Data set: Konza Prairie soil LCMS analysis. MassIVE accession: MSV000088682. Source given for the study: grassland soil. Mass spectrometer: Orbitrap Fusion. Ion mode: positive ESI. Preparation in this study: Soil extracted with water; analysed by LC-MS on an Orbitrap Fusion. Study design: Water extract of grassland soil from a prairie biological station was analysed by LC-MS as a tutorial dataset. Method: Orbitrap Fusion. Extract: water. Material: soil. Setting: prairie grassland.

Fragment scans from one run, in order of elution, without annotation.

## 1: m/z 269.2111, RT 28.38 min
<peak_mz>56.913 95.075 84.909 80.937 132.997 123.009 108.951 97.030 223.065 121.042 149.042 136.973 93.050 69.023 155.057 134.984 66.990 83.084 107.039 54.939 152.944 158.993 112.955 236.909 251.133 191.106 110.992 135.883 204.976 70.896 151.886 139.060 125.070 90.951 162.942 151.075</peak_mz>
<rel>1000 746 718 689 605 601 531 498 478 442 432 394 392 362 357 351 335 332 329 316 296 289 277 256 248 232 232 230 219 217 215 214 211 193 193 187</rel>

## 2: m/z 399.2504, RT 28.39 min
<peak_mz>199.088 82.974 142.953 54.919 98.910 100.997 296.140 322.046 203.004 147.012 124.876 100.002 367.141 216.993 193.925 110.992 253.043 284.098 180.946 381.187 70.929 289.111 148.946 208.144 243.006 158.921 132.999 155.985 152.041 86.040 353.258 218.981 221.229 204.979 160.982 279.024</peak_mz>
<rel>1000 591 289 289 254 242 188 124 112 105 89 85 82 75 75 73 73 71 71 70 66 65 64 61 60 59 58 58 57 57 56 52 51 51 50 49</rel>

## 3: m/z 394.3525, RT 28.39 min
<peak_mz>89.062 133.049 70.929 69.034 84.974 195.162 86.970 177.131 314.214 359.152 119.056 149.944 150.952 154.979 219.066 297.010 199.002 332.078 267.254 148.950 141.024 255.169 83.020 74.014 288.885 109.121 306.209 330.135 377.234 376.114 106.933 362.281 217.205 166.105 313.066 341.156</peak_mz>
<rel>1000 665 376 342 281 166 157 141 120 119 119 110 99 88 83 73 72 70 70 69 66 66 59 57 54 53 52 52 51 49 49 49 44 43 43 42</rel>

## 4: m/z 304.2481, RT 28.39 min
<peak_mz>111.035 68.959 95.084 80.957 121.044 135.007 109.028 97.012 107.076 139.010 67.002 123.111 82.928 92.884 133.025 149.076 251.155 56.933 137.112 84.949 119.119 70.896 152.965 147.118 54.943 99.014 191.156 141.127 145.101 215.130 233.057 165.074 286.109 105.075 272.165 113.117</peak_mz>
<rel>1000 619 530 467 385 291 243 232 224 218 217 189 181 175 146 145 144 140 136 134 114 114 114 108 103 103 94 91 91 83 78 77 73 69 68 66</rel>

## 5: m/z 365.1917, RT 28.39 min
<peak_mz>151.077 112.038 114.975 122.960 197.872 150.019 109.091 135.084 167.132 110.980 120.997 106.986 347.083 96.017 82.943 58.904 333.109 97.013 112.973 132.947 84.892 305.256 95.007 73.887 303.119 93.017 98.962 301.111 146.941 218.934 263.016 167.955 319.048 276.130 100.954 152.112</peak_mz>
<rel>1000 894 823 598 595 592 394 386 376 295 258 250 227 208 207 197 195 165 165 163 140 138 133 131 122 111 108 108 108 103 99 96 92 85 82 75</rel>

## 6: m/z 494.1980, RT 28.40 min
<peak_mz>147.950 138.006 301.055 144.017 125.919 168.051 186.058 130.153 205.222 223.195 283.068 329.132 279.143 115.976 257.931 220.875 326.134 97.906 321.950 459.201 291.140 83.919 226.748 108.919 255.005 462.315 353.322 152.035 292.173 173.052 176.956 359.403 188.981 404.002 184.126 450.072</peak_mz>
<rel>1000 935 481 253 232 228 203 177 147 124 119 104 69 69 64 64 59 55 53 52 50 47 45 45 43 43 41 41 39 39 38 37 37 34 34 32</rel>

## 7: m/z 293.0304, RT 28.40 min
<peak_mz>291.007 273.021 261.041 95.040 148.978 109.005 233.057 275.077 130.887 80.951 175.052 93.079 252.983 219.062 158.899 160.962 192.151 133.014 135.057</peak_mz>
<rel>1000 340 142 76 62 58 57 56 53 49 47 44 38 38 36 35 34 32 30</rel>

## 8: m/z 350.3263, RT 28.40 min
<peak_mz>88.939 70.937 151.043 57.005 318.169 258.883 85.073 106.970 133.090 290.121 332.243 215.070 141.969 192.921 315.089 105.078 113.043 131.082 83.083 213.010 198.016 246.170 240.986 108.849 137.940 231.063 290.993 153.126 287.102 260.835 99.006 257.239 269.043 167.099 173.057 306.185</peak_mz>
<rel>1000 288 283 270 254 182 176 143 137 112 107 99 89 87 78 76 71 70 69 67 67 64 62 62 60 56 52 51 50 50 50 48 47 46 46 46</rel>

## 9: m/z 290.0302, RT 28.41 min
<peak_mz>287.994 270.028</peak_mz>
<rel>1000 330</rel>

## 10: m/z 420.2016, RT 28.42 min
<peak_mz>118.989 265.020 283.017 136.997 128.980 420.208 110.979 80.988 68.901 83.005 171.041</peak_mz>
<rel>1000 142 141 105 84 56 46 44 39 35 32</rel>

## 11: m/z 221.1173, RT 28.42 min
<peak_mz>160.945 146.971 206.892 188.925 133.101 175.104 105.135 157.031 118.964 135.089 106.992 205.979 203.076 192.976 123.042 94.930 121.037 137.052 92.905 150.820 179.072 82.949 131.097 109.078 68.999 158.994 145.038 176.987 139.027 185.084 149.101 84.944 164.910 145.988 66.887 118.035</peak_mz>
<rel>1000 892 792 766 688 630 602 532 498 488 466 415 297 289 286 272 266 247 238 228 223 222 205 188 181 167 158 152 151 139 135 115 105 96 86 85</rel>

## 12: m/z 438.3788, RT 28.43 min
<peak_mz>88.920 133.034 258.004 56.919 197.923 84.999 70.946 276.079 329.173 125.009 107.022 195.123 150.921 96.920 177.022 310.962 295.103 164.935 116.986 388.276 332.050 301.244 299.209 209.060 83.101 307.091 258.925 136.048 227.044 239.057 278.236 319.212 112.931 263.039 172.925 343.065</peak_mz>
<rel>1000 571 238 226 201 189 163 138 92 76 66 65 65 64 61 59 57 56 56 49 48 44 43 41 41 40 38 38 36 36 35 34 34 33 33 33</rel>
